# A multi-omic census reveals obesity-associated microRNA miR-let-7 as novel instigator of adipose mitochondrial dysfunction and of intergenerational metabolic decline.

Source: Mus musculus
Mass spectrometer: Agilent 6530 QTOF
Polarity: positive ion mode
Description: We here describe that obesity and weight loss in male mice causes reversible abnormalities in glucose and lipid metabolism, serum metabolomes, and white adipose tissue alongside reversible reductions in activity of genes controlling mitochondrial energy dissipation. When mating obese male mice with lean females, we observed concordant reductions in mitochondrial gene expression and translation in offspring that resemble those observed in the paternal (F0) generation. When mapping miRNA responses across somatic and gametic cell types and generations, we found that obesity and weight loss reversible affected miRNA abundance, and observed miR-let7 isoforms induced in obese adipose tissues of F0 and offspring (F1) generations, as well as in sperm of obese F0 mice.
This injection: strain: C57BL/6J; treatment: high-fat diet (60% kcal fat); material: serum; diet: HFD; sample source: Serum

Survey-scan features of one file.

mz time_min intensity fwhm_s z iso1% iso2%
164.075 2.18 4.4e3 3 - - -
153.066 2.21 1.1e4 3 1 10 -
218.139 2.24 1.1e5 3 1 11 2
222.079 2.24 1.0e4 3 1 10 -
229.155 2.30 6.0e3 4 1 13 -
348.177 2.31 1.0e5 3 1 18 3
370.158 2.31 4.8e3 3 1 17 -
189.103 2.42 5.5e3 3 - - -
294.017 2.47 9.1e3 3 - - -
268.176 2.49 6.2e3 3 1 15 -
187.058 2.51 2.5e4 3 1 7 -
165.076 2.51 1.1e4 3 - - -
182.102 2.51 9.2e3 3 - - -
102.013 2.53 4.5e3 65 - - -
89.060 2.53 4.9e3 3 - - -
173.079 2.54 1.2e5 4 1 7 1
151.097 2.54 5.4e4 3 1 7 1
168.123 2.54 1.9e4 3 1 7 -
189.052 2.54 6.4e3 4 1 10 -
262.165 2.55 6.9e3 4 1 17 -
114.066 2.69 6.2e3 31 - - -
160.076 2.70 1.2e5 4 1 12 1
177.103 2.70 1.1e5 4 1 12 -
353.198 2.70 7.3e3 4 1 24 -
415.118 2.70 7.2e3 7 1 25 43
118.086 2.71 7.7e3 29 1 9 -
125.986 2.71 4.8e3 115 - - -
106.086 2.86 5.5e3 43 - - -
339.155 2.89 5.2e3 14 - - -
201.073 2.91 4.6e3 3 1 13 -
122.094 2.92 6.3e3 5 - - -
285.083 2.99 9.0e3 4 1 15 -
153.041 2.99 7.0e3 3 - - -
189.102 3.09 6.5e3 3 - - -
143.036 3.14 9.2e3 130 - - -
121.051 3.15 1.1e5 218 - - -
141.958 3.15 1.5e4 104 - - -
182.985 3.19 8.3e3 103 - - -
247.129 3.25 1.6e4 4 1 12 -
209.092 3.33 7.6e3 3 1 14 -
279.101 3.38 1.4e4 3 1 16 8
140.068 3.39 4.7e3 36 - - -
158.003 3.39 8.8e3 98 - - -
233.100 3.40 5.4e3 4 - - -
922.010 3.44 4.9e4 220 - - -
166.087 3.46 1.6e6 3 1 10 1
120.081 3.46 3.3e5 3 - - -
121.080 3.46 4.6e4 2 - - -
103.054 3.46 2.2e4 3 1 10 -
149.060 3.46 1.0e4 3 - - -
107.050 3.46 9.0e3 3 - - -
77.039 3.46 8.8e3 3 1 7 -
131.049 3.47 1.3e4 3 1 10 -
250.093 3.52 4.5e3 2 - - -
923.012 3.52 1.0e4 221 - - -
146.081 3.55 2.7e4 3 - - -
76.040 3.55 1.2e4 2 - - -
328.139 3.55 7.1e3 7 - - -
406.712 3.56 1.8e5 2 2 43 -
319.116 3.56 6.7e4 2 1 11 2
812.414 3.56 5.1e4 2 1 44 12
341.097 3.56 4.6e4 2 1 11 -
363.079 3.56 2.3e4 2 1 12 -
127.050 3.56 1.1e4 2 - - -
834.396 3.56 1.1e4 2 1 46 17
397.707 3.56 8.1e3 2 2 38 -
357.069 3.56 6.6e3 2 - - -
433.674 3.56 5.9e3 2 2 47 -
379.053 3.56 5.1e3 2 1 16 -
296.171 3.59 6.8e3 2 - - -
318.152 3.59 4.5e3 2 - - -
330.015 3.60 1.5e4 2 1 7 -
198.074 3.60 5.8e3 3 - - -
308.033 3.60 6.6e4 2 1 8 1
140.068 3.61 4.7e3 14 - - -
178.123 3.62 5.3e3 11 1 21 -
231.084 3.64 1.2e4 2 - - -
290.160 3.64 8.3e3 2 1 18 -
312.201 3.65 7.3e3 2 1 17 -
318.153 3.65 4.4e3 2 - - -
311.124 3.66 2.7e4 2 1 14 4
201.073 3.68 5.0e3 2 1 12 -
302.121 3.72 1.8e4 1 - - -
89.507 3.73 6.7e3 32 - - -
384.115 3.73 5.8e3 2 - - -
217.105 3.74 3.7e5 2 1 9 1
195.123 3.74 2.3e5 2 1 9 1
212.150 3.74 2.8e4 2 1 9 -
233.079 3.74 1.2e4 2 1 11 12
220.118 3.76 5.4e4 2 1 11 2
242.100 3.76 9.0e3 2 - - -
231.084 3.77 1.3e5 2 1 9 -
209.102 3.77 6.9e4 2 1 9 -
226.129 3.77 1.5e4 2 - - -
461.160 3.77 8.8e3 1 1 20 -
247.058 3.77 5.6e3 2 - - -
483.142 3.77 6.7e3 2 - - -
363.141 3.78 6.9e4 2 1 14 -
253.066 3.78 1.7e4 2 1 10 -
401.093 3.78 4.6e3 2 - - -
385.123 3.78 2.7e4 2 1 14 4
407.107 3.79 7.0e3 2 - - -
340.196 3.79 4.4e3 2 - - -
520.275 3.80 1.6e5 2 2 57 -
1039.539 3.80 1.7e4 2 1 55 18
531.266 3.80 9.5e3 2 2 51 -
232.155 3.81 7.8e4 2 1 14 2
547.234 3.81 5.4e3 2 2 57 -
377.122 3.81 4.7e3 2 - - -
248.096 3.82 7.4e3 2 1 14 -
232.155 3.86 2.3e5 2 1 12 2
100.076 3.89 8.8e4 11 1 7 -
122.055 3.89 1.2e4 119 - - -
521.222 3.90 9.6e3 2 2 47 -
140.068 3.90 5.5e3 4 - - -
407.168 3.90 7.4e4 2 1 15 4
429.149 3.90 3.5e4 2 1 17 5
451.132 3.90 6.4e3 2 1 20 -
346.147 3.92 1.4e4 2 1 17 -
324.165 3.92 4.9e3 1 - - -
187.088 3.93 1.0e4 2 - - -
275.110 3.93 9.6e3 2 - - -
288.192 3.93 7.8e3 2 1 16 -
367.150 3.93 2.4e4 3 1 20 -
618.310 3.93 7.1e3 2 1 29 -
261.132 3.95 4.1e5 2 1 11 2
239.150 3.95 3.1e5 2 1 11 2
256.176 3.95 1.4e5 2 1 10 2
277.106 3.95 2.3e4 2 1 12 8
245.099 3.97 7.1e3 1 1 10 -
253.129 3.98 6.5e4 2 1 10 -
270.155 3.98 5.8e4 2 1 13 -
297.092 3.98 8.2e3 2 - - -
275.111 3.99 2.2e5 2 1 11 -
291.084 3.99 2.8e4 2 1 10 -
457.217 3.99 1.7e4 2 1 23 -
117.059 3.99 4.4e3 3 - - -
205.098 4.00 2.0e6 2 1 13 1
188.071 4.00 7.1e5 2 1 12 1
409.187 4.00 5.3e4 2 1 25 5
146.060 4.00 3.3e4 2 1 10 -
159.092 4.00 2.8e4 2 1 14 -
132.081 4.00 2.0e4 2 - - -
227.080 4.00 2.0e4 2 1 11 -
144.080 4.00 1.8e4 2 1 14 -
243.054 4.00 1.6e4 1 - - -
143.072 4.00 1.4e4 2 - - -
130.065 4.00 1.3e4 2 1 16 -
118.068 4.00 1.2e4 2 1 11 -
495.158 4.00 8.1e3 2 1 17 -
979.947 4.00 7.3e3 2 2 104 -
667.195 4.00 7.1e3 2 1 42 -
170.061 4.00 6.0e3 2 - - -
142.065 4.00 5.2e3 2 - - -
117.061 4.00 5.0e3 2 - - -
463.105 4.00 4.4e3 1 1 29 -
473.176 4.00 7.5e4 2 1 16 4
451.194 4.00 5.0e4 2 1 17 -
489.150 4.00 9.2e3 2 1 19 -
653.634 4.00 5.4e3 3 3 99 -
925.879 4.02 7.7e3 2 2 75 -
599.617 4.02 2.2e5 2 3 95 -
898.920 4.02 2.0e5 2 2 95 -
289.090 4.02 7.3e3 2 - - -
909.909 4.03 1.3e4 2 2 90 -
463.694 4.03 4.2e3 3 2 41 -
617.589 4.03 5.0e3 3 3 93 -
914.503 4.04 7.0e3 2 1 46 16
457.758 4.05 9.9e3 2 2 53 -
261.144 4.05 7.5e4 2 1 13 3
565.933 4.05 1.2e4 2 3 88 -
848.394 4.05 6.4e3 2 2 93 -
390.173 4.05 5.1e3 2 - - -
344.211 4.06 6.9e3 2 2 36 -
687.414 4.06 5.4e3 2 1 36 -
889.322 4.07 1.8e4 2 2 84 -
849.345 4.08 2.5e4 2 2 84 -
367.150 4.08 2.1e4 2 - - -
900.814 4.08 9.1e3 2 2 71 -
319.136 4.08 5.0e3 1 - - -
495.220 4.09 4.5e4 2 1 20 4
517.203 4.09 3.8e4 2 1 20 5
300.203 4.09 2.5e5 2 1 13 2
305.158 4.09 2.2e5 2 1 14 2
283.176 4.09 1.1e5 2 1 14 2
321.132 4.09 1.7e4 2 1 17 11
318.169 4.10 2.5e4 2 3 47 -
476.748 4.10 1.6e4 2 2 58 -
952.488 4.10 4.6e3 2 1 56 25
196.097 4.11 4.5e3 2 - - -
319.137 4.13 1.7e5 2 1 14 -
314.182 4.13 1.2e5 2 1 13 3
297.155 4.13 3.9e4 2 1 14 -
335.110 4.13 1.6e4 3 1 12 11
341.119 4.13 1.4e4 2 1 14 3
289.126 4.14 8.9e3 2 - - -
407.160 4.14 7.2e3 2 - - -
539.247 4.16 4.2e4 2 1 20 6
561.228 4.16 3.8e4 2 1 22 6
556.272 4.16 1.7e4 2 1 25 7
